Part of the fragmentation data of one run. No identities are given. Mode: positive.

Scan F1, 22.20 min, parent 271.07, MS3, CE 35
253.120 = 100 | 242.867 = 37 | 225.106 = 29 | 193.106 = 28 | 223.006 = 24 | 180.873 = 18 | 126.692 = 15 | 235.141 = 15 | 189.888 = 12 | 168.918 = 11 | 176.829 = 10 | 187.221 = 9 | 167.124 = 8 | 112.995 = 8 | 228.881 = 7 | 147.003 = 6 | 201.094 = 6 | 246.312 = 5

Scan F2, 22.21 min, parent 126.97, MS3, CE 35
98.917 = 100 | 108.926 = 91 | 96.953 = 10

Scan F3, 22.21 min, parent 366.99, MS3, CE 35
348.947 = 100 | 337.055 = 18 | 277.051 = 9 | 307.109 = 8 | 330.985 = 5 | 258.982 = 5 | 349.568 = 4 | 300.937 = 4 | 270.905 = 3 | 279.536 = 2 | 319.047 = 2 | 322.249 = 2

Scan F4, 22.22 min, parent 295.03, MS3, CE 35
277.033 = 100 | 264.968 = 33 | 234.825 = 12

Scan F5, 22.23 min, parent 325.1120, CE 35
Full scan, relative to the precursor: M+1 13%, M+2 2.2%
288.897 = 100 | 271.096 = 25 | 288.267 = 18 | 307.003 = 17 | 258.973 = 16 | 162.896 = 15 | 252.920 = 9 | 144.856 = 8 | 127.029 = 5 | 258.197 = 4 | 216.955 = 3 | 269.189 = 3 | 240.795 = 2 | 247.091 = 2 | 268.174 = 2 | 223.077 = 2

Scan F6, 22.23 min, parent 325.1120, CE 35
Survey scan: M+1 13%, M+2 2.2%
289.939 = 100 | 269.251 = 50 | 272.079 = 27 | 307.990 = 26 | 268.225 = 13 | 259.791 = 12 | 270.228 = 8 | 253.968 = 8 | 163.919 = 7 | 288.877 = 6 | 162.930 = 4 | 236.115 = 3 | 127.022 = 3 | 127.968 = 3 | 247.962 = 3 | 241.875 = 3 | 145.915 = 2 | 217.889 = 2

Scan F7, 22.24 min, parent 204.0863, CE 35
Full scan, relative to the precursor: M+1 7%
167.934 = 100 | 113.908 = 52 | 186.004 = 42 | 125.928 = 28 | 137.942 = 22 | 155.954 = 22 | 95.995 = 16 | 150.017 = 13 | 143.973 = 10 | 144.980 = 4 | 126.930 = 4 | 83.874 = 3

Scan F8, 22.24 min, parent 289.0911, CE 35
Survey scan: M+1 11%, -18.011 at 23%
270.998 = 100 | 252.973 = 45 | 126.926 = 44 | 280.128 = 20 | 222.982 = 15 | 199.095 = 12 | 210.982 = 11 | 162.889 = 10 | 207.909 = 10 | 145.060 = 10 | 243.210 = 9 | 225.089 = 7 | 240.928 = 7 | 235.086 = 6 | 261.099 = 6 | 109.040 = 5 | 228.990 = 5 | 216.934 = 5

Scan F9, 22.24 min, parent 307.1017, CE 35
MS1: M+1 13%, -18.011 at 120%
289.104 = 100 | 271.014 = 35 | 260.997 = 24 | 144.816 = 20 | 242.964 = 10 | 252.918 = 9 | 199.055 = 9 | 162.891 = 8 | 228.928 = 8 | 241.023 = 8 | 225.100 = 6 | 288.297 = 6 | 126.840 = 6 | 279.088 = 4 | 246.193 = 3 | 204.107 = 3 | 258.877 = 3 | 219.097 = 3

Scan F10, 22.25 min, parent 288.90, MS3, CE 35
271.043 = 100 | 252.973 = 67 | 145.038 = 35 | 241.108 = 21 | 195.219 = 18 | 243.075 = 16 | 260.985 = 12 | 183.008 = 12 | 149.091 = 11 | 210.900 = 7 | 154.918 = 7 | 126.839 = 7 | 151.218 = 6 | 146.873 = 5 | 233.171 = 4 | 229.298 = 4 | 169.255 = 3 | 259.161 = 3

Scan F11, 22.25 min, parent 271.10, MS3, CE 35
241.052 = 100 | 253.046 = 82 | 235.073 = 43 | 207.023 = 28 | 126.898 = 26 | 193.118 = 21 | 191.157 = 12 | 98.943 = 10 | 134.965 = 9 | 180.992 = 8 | 225.097 = 8 | 165.079 = 8 | 96.926 = 8 | 223.058 = 7 | 162.859 = 7 | 145.158 = 6 | 212.755 = 6 | 109.107 = 6

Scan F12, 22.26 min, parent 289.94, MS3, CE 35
272.224 = 100 | 253.987 = 47 | 223.959 = 25 | 207.058 = 13 | 241.845 = 10 | 133.973 = 7 | 100.951 = 6 | 127.863 = 5

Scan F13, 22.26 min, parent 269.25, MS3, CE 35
213.058 = 100 | 212.028 = 33 | 253.072 = 7 | 252.371 = 3

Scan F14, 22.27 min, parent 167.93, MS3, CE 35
109.873 = 100 | 125.946 = 62 | 149.963 = 43 | 137.992 = 23 | 126.995 = 14 | 124.038 = 4 | 140.004 = 4 | 98.963 = 3 | 107.977 = 3 | 122.017 = 2 | 84.006 = 2

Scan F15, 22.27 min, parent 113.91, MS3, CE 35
95.851 = 100

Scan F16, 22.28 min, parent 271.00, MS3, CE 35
253.025 = 100 | 225.144 = 40 | 235.071 = 39 | 210.889 = 28 | 126.982 = 26 | 189.062 = 22 | 223.096 = 18 | 193.120 = 12 | 197.007 = 10 | 122.787 = 10 | 243.038 = 10 | 95.074 = 9 | 207.073 = 7 | 242.103 = 6 | 213.269 = 6 | 137.192 = 5 | 172.805 = 5 | 124.973 = 4

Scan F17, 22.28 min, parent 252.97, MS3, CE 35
234.987 = 100 | 126.940 = 95 | 207.112 = 93 | 189.232 = 92 | 149.126 = 66 | 225.293 = 60 | 195.216 = 53 | 209.230 = 52 | 193.053 = 52 | 222.994 = 51 | 161.087 = 41 | 211.071 = 40 | 196.909 = 35 | 224.637 = 29 | 111.006 = 27 | 109.214 = 21 | 183.147 = 17 | 188.526 = 11

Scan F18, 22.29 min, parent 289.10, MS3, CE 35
271.144 = 100 | 261.065 = 51 | 253.131 = 40 | 126.900 = 37 | 242.903 = 35 | 144.989 = 15 | 181.112 = 15 | 108.950 = 15 | 241.036 = 12 | 188.977 = 11 | 258.472 = 10 | 116.956 = 9 | 199.090 = 8 | 223.155 = 8 | 259.150 = 7 | 184.891 = 7 | 210.960 = 6 | 85.038 = 6

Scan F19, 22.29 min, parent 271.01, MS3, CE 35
253.054 = 100 | 242.982 = 44 | 211.163 = 36 | 127.021 = 33 | 225.092 = 28 | 123.115 = 25 | 241.172 = 24 | 175.002 = 17 | 189.073 = 13 | 145.216 = 11 | 107.144 = 10 | 206.975 = 7 | 183.018 = 6 | 159.075 = 5 | 108.823 = 4 | 193.235 = 4 | 110.938 = 3

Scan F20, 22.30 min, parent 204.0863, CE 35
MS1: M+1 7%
167.938 = 100 | 113.939 = 62 | 186.013 = 49 | 125.949 = 31 | 138.022 = 27 | 156.073 = 21 | 143.964 = 15 | 95.970 = 13 | 150.047 = 9 | 145.018 = 4 | 126.990 = 3 | 83.944 = 3 | 161.989 = 2 | 110.068 = 2

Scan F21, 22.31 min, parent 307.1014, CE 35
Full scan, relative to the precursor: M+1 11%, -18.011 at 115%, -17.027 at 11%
289.005 = 100 | 271.142 = 46 | 144.986 = 26 | 260.993 = 14 | 162.950 = 13 | 253.196 = 11 | 240.795 = 11 | 198.966 = 10 | 126.932 = 8 | 259.128 = 6 | 228.979 = 6 | 243.223 = 5 | 279.142 = 5 | 247.167 = 4 | 211.072 = 4 | 116.944 = 3 | 219.010 = 3 | 203.094 = 3

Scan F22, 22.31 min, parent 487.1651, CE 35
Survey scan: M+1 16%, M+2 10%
325.049 = 100 | 469.166 = 63 | 468.347 = 49 | 196.025 = 41 | 288.972 = 37 | 324.289 = 34 | 306.215 = 21 | 451.311 = 20 | 178.147 = 18 | 307.261 = 14 | 397.090 = 13 | 396.246 = 12 | 426.431 = 12 | 459.925 = 9 | 470.518 = 8 | 477.960 = 8 | 235.219 = 7 | 432.361 = 5

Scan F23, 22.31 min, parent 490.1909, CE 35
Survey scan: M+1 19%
472.194 = 100 | 310.219 = 10 | 454.242 = 3 | 328.077 = 2

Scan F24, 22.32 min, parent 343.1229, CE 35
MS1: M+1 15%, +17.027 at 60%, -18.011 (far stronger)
325.160 = 100 | 289.134 = 37 | 324.172 = 35 | 307.287 = 22 | 325.981 = 17 | 253.060 = 17 | 259.119 = 12 | 181.012 = 10 | 289.887 = 10 | 276.989 = 10 | 217.039 = 8 | 270.901 = 8 | 232.277 = 8 | 333.705 = 7 | 306.208 = 6 | 127.114 = 6 | 314.334 = 6 | 272.246 = 6

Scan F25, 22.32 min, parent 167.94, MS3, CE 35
109.937 = 100 | 125.873 = 63 | 150.017 = 55 | 138.029 = 16 | 123.946 = 5 | 107.953 = 5 | 126.874 = 5 | 93.811 = 3 | 122.108 = 2 | 140.149 = 2

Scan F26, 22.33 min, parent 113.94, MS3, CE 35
95.958 = 100

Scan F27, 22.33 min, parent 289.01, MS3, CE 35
271.162 = 100 | 259.007 = 30 | 127.053 = 26 | 227.165 = 18 | 225.095 = 13 | 260.693 = 12 | 253.252 = 12 | 229.171 = 12 | 243.094 = 12 | 164.859 = 11 | 270.553 = 10 | 250.209 = 9 | 210.924 = 6 | 122.678 = 5 | 247.282 = 5 | 217.095 = 4 | 176.750 = 4 | 245.048 = 4

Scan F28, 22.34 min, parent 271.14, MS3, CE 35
225.045 = 100 | 243.160 = 45 | 241.139 = 33 | 165.093 = 28 | 240.466 = 21 | 235.202 = 20 | 253.017 = 19 | 189.085 = 16 | 126.889 = 15 | 211.196 = 14 | 227.195 = 14 | 176.966 = 13 | 97.080 = 13 | 148.905 = 9 | 139.028 = 7 | 108.797 = 7 | 207.080 = 7 | 122.959 = 7

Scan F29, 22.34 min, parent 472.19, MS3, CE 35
310.120 = 100 | 292.126 = 24 | 454.290 = 14 | 264.165 = 2 | 166.035 = 2

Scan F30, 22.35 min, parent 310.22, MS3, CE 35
292.238 = 100 | 282.103 = 36 | 264.175 = 22 | 166.014 = 14 | 178.130 = 3 | 120.112 = 2 | 132.098 = 2

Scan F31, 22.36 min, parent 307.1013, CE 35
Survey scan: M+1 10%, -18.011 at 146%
289.053 = 100 | 270.994 = 37 | 144.991 = 15 | 252.977 = 10 | 260.926 = 10 | 241.040 = 9 | 229.099 = 9 | 243.167 = 8 | 198.994 = 8 | 211.052 = 7 | 126.941 = 7 | 278.985 = 6 | 203.072 = 5 | 162.879 = 5 | 116.894 = 3 | 290.043 = 3 | 219.025 = 3 | 204.052 = 2

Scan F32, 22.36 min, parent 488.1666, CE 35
472.201 = 100 | 310.195 = 11 | 454.181 = 3 | 328.076 = 2

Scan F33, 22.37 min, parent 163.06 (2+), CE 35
144.942 = 100 | 116.971 = 80 | 127.022 = 11 | 134.835 = 9 | 96.945 = 6 | 114.837 = 3 | 84.822 = 3 | 153.981 = 3 | 99.038 = 2 | 88.959 = 2

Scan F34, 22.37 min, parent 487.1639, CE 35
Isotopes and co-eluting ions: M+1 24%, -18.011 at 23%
325.111 = 100 | 288.873 = 19 | 468.065 = 17 | 397.025 = 10 | 161.087 = 7 | 270.876 = 6 | 469.171 = 6 | 366.094 = 5 | 178.961 = 5 | 348.664 = 5 | 451.036 = 5 | 162.818 = 5 | 371.936 = 5 | 361.230 = 5 | 440.788 = 5 | 178.122 = 5 | 316.290 = 4 | 415.294 = 4

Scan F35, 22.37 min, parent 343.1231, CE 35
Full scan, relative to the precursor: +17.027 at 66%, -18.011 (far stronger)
325.149 = 100 | 289.018 = 64 | 325.921 = 38 | 271.009 = 28 | 307.110 = 27 | 258.979 = 27 | 199.060 = 25 | 253.053 = 11 | 289.967 = 11 | 216.978 = 10 | 306.371 = 9 | 162.927 = 7 | 334.012 = 6 | 229.158 = 5 | 276.758 = 5 | 126.987 = 4 | 180.980 = 4 | 240.984 = 4

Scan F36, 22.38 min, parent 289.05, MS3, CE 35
271.131 = 100 | 261.032 = 26 | 258.995 = 25 | 243.213 = 18 | 207.020 = 17 | 127.014 = 14 | 252.743 = 13 | 223.195 = 11 | 214.868 = 11 | 253.920 = 10 | 229.445 = 10 | 210.994 = 10 | 212.938 = 9 | 144.933 = 9 | 241.112 = 8 | 224.997 = 7 | 186.961 = 7 | 201.129 = 7

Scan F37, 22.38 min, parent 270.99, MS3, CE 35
253.042 = 100 | 241.223 = 56 | 225.160 = 34 | 172.964 = 28 | 134.906 = 23 | 210.992 = 23 | 152.960 = 22 | 170.102 = 21 | 114.976 = 17 | 109.034 = 16 | 243.148 = 16 | 126.842 = 13 | 223.216 = 10 | 165.007 = 10 | 171.472 = 10 | 229.116 = 9 | 179.133 = 6 | 182.812 = 6

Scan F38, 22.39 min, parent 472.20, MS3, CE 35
310.181 = 100 | 292.162 = 21 | 454.221 = 12 | 444.203 = 3 | 244.183 = 3 | 165.986 = 2 | 264.140 = 2

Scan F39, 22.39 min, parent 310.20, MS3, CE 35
282.238 = 100 | 292.261 = 58 | 264.180 = 48 | 246.268 = 23 | 165.946 = 11 | 232.366 = 7 | 228.675 = 7 | 178.188 = 7 | 120.092 = 4 | 132.079 = 3

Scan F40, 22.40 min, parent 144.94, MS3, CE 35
126.990 = 100 | 98.980 = 50 | 84.767 = 31 | 70.715 = 26

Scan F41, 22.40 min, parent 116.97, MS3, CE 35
98.833 = 100 | 68.836 = 38 | 71.076 = 9 | 70.430 = 6 | 73.067 = 5 | 57.003 = 4

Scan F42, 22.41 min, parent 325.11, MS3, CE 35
185.848 = 100

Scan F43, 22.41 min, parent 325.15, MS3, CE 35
307.200 = 100 | 271.149 = 90 | 277.148 = 49 | 282.575 = 31 | 276.473 = 25 | 288.969 = 18 | 199.075 = 18 | 235.241 = 17 | 297.400 = 15 | 249.795 = 13 | 251.282 = 11 | 153.070 = 10 | 210.644 = 10 | 203.043 = 9 | 126.863 = 8 | 267.070 = 8 | 179.056 = 7 | 227.281 = 7

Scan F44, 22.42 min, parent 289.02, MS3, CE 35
271.057 = 100 | 219.366 = 28 | 190.777 = 20

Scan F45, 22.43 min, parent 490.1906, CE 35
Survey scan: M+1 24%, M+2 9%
472.281 = 100 | 310.248 = 12 | 328.109 = 3 | 454.162 = 3

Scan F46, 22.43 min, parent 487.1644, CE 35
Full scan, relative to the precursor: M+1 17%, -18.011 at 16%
325.127 = 100 | 468.870 = 65 | 288.878 = 41 | 478.032 = 31 | 397.203 = 22 | 197.220 = 17 | 196.123 = 16 | 451.204 = 13 | 240.819 = 13 | 306.996 = 11 | 361.311 = 10 | 207.036 = 9 | 441.781 = 9 | 426.291 = 8 | 271.255 = 8 | 423.205 = 6 | 306.312 = 6 | 292.099 = 5

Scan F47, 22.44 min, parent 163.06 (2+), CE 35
144.948 = 100 | 116.979 = 68 | 134.915 = 15 | 126.922 = 13 | 114.856 = 9 | 106.917 = 5 | 98.898 = 4 | 84.935 = 3 | 96.904 = 2

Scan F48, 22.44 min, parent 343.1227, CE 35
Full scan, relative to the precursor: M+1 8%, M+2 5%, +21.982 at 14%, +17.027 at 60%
325.030 = 100 | 289.070 = 64 | 325.845 = 62 | 307.073 = 26 | 252.954 = 24 | 259.167 = 24 | 270.891 = 24 | 229.005 = 18 | 277.060 = 12 | 290.063 = 12 | 235.000 = 10 | 192.943 = 8 | 247.161 = 6 | 278.085 = 5 | 259.900 = 5 | 241.169 = 4 | 294.869 = 4 | 297.136 = 4

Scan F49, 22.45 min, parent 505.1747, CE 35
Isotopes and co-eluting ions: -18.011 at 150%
487.210 = 100 | 486.579 = 92 | 379.171 = 42 | 250.307 = 35 | 421.195 = 32 | 451.219 = 30 | 455.482 = 27 | 378.086 = 24 | 370.278 = 24 | 325.098 = 20 | 199.055 = 16 | 377.209 = 15 | 468.374 = 15 | 344.125 = 11 | 375.891 = 11 | 413.281 = 9 | 488.447 = 8 | 399.338 = 7

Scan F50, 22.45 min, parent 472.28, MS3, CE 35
310.141 = 100 | 292.177 = 26 | 454.183 = 12 | 165.886 = 3 | 444.231 = 3 | 244.242 = 2 | 264.162 = 2

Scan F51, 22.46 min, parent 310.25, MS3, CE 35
292.208 = 100 | 264.107 = 29 | 282.199 = 21 | 166.103 = 21 | 178.050 = 9 | 246.058 = 5 | 120.059 = 5 | 132.234 = 3

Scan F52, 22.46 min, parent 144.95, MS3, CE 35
126.923 = 100 | 98.775 = 60 | 80.980 = 33 | 58.973 = 18 | 70.888 = 15 | 84.856 = 14 | 96.755 = 14 | 86.856 = 13 | 115.102 = 9 | 55.056 = 7 | 77.084 = 6

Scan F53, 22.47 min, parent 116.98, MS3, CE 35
98.942 = 100 | 68.863 = 29 | 72.787 = 8 | 70.897 = 7 | 80.733 = 5

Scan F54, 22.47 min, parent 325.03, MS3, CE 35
307.102 = 100 | 271.088 = 59 | 277.165 = 56 | 289.085 = 56 | 234.966 = 33 | 175.231 = 24 | 163.059 = 23 | 279.151 = 21 | 209.291 = 21 | 198.998 = 20 | 245.044 = 16 | 238.066 = 16 | 211.000 = 13 | 207.228 = 12 | 297.067 = 11 | 258.982 = 11 | 282.016 = 10 | 201.148 = 10

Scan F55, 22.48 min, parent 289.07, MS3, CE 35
271.140 = 100 | 241.291 = 38 | 242.922 = 21 | 235.359 = 18 | 207.147 = 9 | 253.264 = 9 | 225.180 = 6 | 135.038 = 6 | 261.291 = 4 | 211.230 = 4

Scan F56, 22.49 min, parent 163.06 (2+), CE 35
144.917 = 100 | 116.881 = 79 | 134.873 = 21 | 126.871 = 12 | 114.954 = 9 | 106.986 = 5 | 96.842 = 5 | 84.951 = 4

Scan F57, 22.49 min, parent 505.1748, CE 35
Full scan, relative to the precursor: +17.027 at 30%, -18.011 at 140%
487.234 = 100 | 416.110 = 24 | 468.349 = 22 | 469.306 = 21 | 389.191 = 18 | 332.377 = 16 | 274.310 = 15 | 421.155 = 12 | 173.163 = 11 | 478.226 = 11 | 451.217 = 8 | 253.075 = 7 | 408.086 = 7 | 261.070 = 7 | 445.283 = 6 | 357.941 = 6 | 415.047 = 6 | 329.201 = 6

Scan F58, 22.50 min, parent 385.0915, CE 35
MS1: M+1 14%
366.976 = 100 | 294.918 = 75 | 325.030 = 63 | 276.907 = 41 | 349.085 = 36 | 259.073 = 12 | 264.958 = 8 | 307.026 = 7 | 336.973 = 4 | 223.025 = 3

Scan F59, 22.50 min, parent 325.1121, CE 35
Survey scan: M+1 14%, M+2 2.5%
291.021 = 100 | 309.148 = 78 | 273.041 = 32 | 251.033 = 19 | 288.973 = 17 | 164.803 = 16 | 271.035 = 16 | 233.137 = 9 | 237.247 = 9 | 144.944 = 8 | 215.084 = 7 | 229.039 = 7 | 283.146 = 7 | 292.083 = 6 | 225.009 = 6 | 280.056 = 5 | 254.949 = 5 | 270.302 = 5

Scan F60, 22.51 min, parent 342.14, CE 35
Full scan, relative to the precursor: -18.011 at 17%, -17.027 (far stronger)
325.085 = 100 | 288.832 = 64 | 324.306 = 50 | 271.029 = 9 | 306.949 = 9 | 258.781 = 9 | 162.824 = 8 | 276.259 = 5 | 179.998 = 4 | 144.918 = 3 | 222.741 = 3

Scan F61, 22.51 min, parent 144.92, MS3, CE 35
126.950 = 100 | 84.966 = 45 | 98.986 = 42 | 109.035 = 14 | 86.790 = 14

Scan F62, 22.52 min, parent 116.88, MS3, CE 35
98.895 = 100 | 68.903 = 34 | 72.975 = 7 | 80.615 = 7 | 70.686 = 7 | 87.096 = 3

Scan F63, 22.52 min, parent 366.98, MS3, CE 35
349.063 = 100 | 277.092 = 17 | 337.021 = 12 | 348.371 = 9 | 246.957 = 9 | 313.085 = 7 | 307.063 = 6 | 301.164 = 4 | 330.665 = 4 | 259.227 = 3 | 318.950 = 3 | 321.247 = 2

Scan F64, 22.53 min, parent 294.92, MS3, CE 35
276.942 = 100 | 264.940 = 21 | 272.226 = 10 | 249.761 = 5 | 246.759 = 3 | 234.116 = 2

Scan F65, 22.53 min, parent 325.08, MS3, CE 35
289.006 = 100 | 252.938 = 6

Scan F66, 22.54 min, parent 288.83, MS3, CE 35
127.239 = 100 | 99.193 = 62 | 271.037 = 46 | 148.012 = 27 | 198.839 = 25 | 257.888 = 20 | 252.905 = 16

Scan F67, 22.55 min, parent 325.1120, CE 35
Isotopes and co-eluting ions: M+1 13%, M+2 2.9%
290.813 = 100 | 309.151 = 29 | 272.979 = 24 | 260.927 = 17 | 288.860 = 16 | 165.002 = 9 | 270.169 = 7 | 260.001 = 7 | 233.110 = 6 | 255.023 = 6 | 269.274 = 6 | 242.769 = 5 | 164.076 = 4 | 252.987 = 4 | 270.941 = 4 | 146.951 = 3 | 250.895 = 3 | 126.895 = 3

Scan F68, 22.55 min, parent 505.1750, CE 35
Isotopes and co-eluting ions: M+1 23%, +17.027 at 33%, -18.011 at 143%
487.389 = 100 | 325.310 = 58 | 486.416 = 57 | 343.174 = 31 | 389.282 = 31 | 324.235 = 25 | 450.368 = 21 | 344.238 = 19 | 401.291 = 16 | 488.145 = 14 | 379.004 = 13 | 201.151 = 12 | 415.342 = 9 | 384.979 = 8 | 414.248 = 7 | 307.234 = 7 | 469.183 = 5 | 357.121 = 5

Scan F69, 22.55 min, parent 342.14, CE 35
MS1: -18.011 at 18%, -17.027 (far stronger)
325.036 = 100 | 324.298 = 90 | 288.998 = 68 | 271.043 = 14 | 288.260 = 13 | 258.712 = 9 | 163.060 = 7 | 307.141 = 7 | 251.982 = 5 | 306.070 = 5 | 180.020 = 4 | 276.245 = 4 | 216.949 = 3 | 246.803 = 2

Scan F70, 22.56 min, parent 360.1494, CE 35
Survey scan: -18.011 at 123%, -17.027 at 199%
324.884 = 100 | 342.106 = 27 | 288.838 = 8 | 332.296 = 6 | 342.962 = 4 | 162.817 = 4 | 258.739 = 3 | 179.984 = 3 | 198.134 = 2

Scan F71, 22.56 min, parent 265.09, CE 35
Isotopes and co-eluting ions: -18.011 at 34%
246.918 = 100 | 229.034 = 27 | 218.998 = 26 | 204.881 = 24 | 201.093 = 11 | 137.071 = 7 | 144.883 = 7 | 163.126 = 6 | 108.844 = 6 | 210.909 = 5 | 217.195 = 4 | 235.259 = 4 | 248.169 = 4 | 246.018 = 4 | 127.016 = 3 | 191.038 = 3 | 139.101 = 3 | 114.916 = 3

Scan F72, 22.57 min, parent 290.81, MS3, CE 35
262.038 = 100 | 202.257 = 48 | 211.884 = 39 | 272.820 = 24 | 124.708 = 10

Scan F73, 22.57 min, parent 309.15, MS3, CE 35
291.090 = 100 | 267.155 = 26 | 273.325 = 22 | 245.170 = 11 | 146.845 = 11 | 281.160 = 10 | 265.219 = 10 | 253.166 = 10 | 175.979 = 8 | 188.936 = 7 | 240.969 = 6 | 183.146 = 6 | 97.344 = 5 | 205.246 = 5 | 225.138 = 3 | 262.214 = 3 | 261.307 = 3 | 288.639 = 2

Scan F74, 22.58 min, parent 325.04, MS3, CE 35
288.842 = 100 | 162.849 = 31 | 270.861 = 30 | 259.198 = 24 | 306.888 = 19 | 216.943 = 19 | 252.927 = 13 | 210.678 = 8 | 247.163 = 7 | 229.180 = 5 | 127.048 = 4

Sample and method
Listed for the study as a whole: food metagenome, blank sample
MS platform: LTQ-FT (Thermo Fisher Scientific)
Run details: organism: food metagenome; food: Honey
Dataset: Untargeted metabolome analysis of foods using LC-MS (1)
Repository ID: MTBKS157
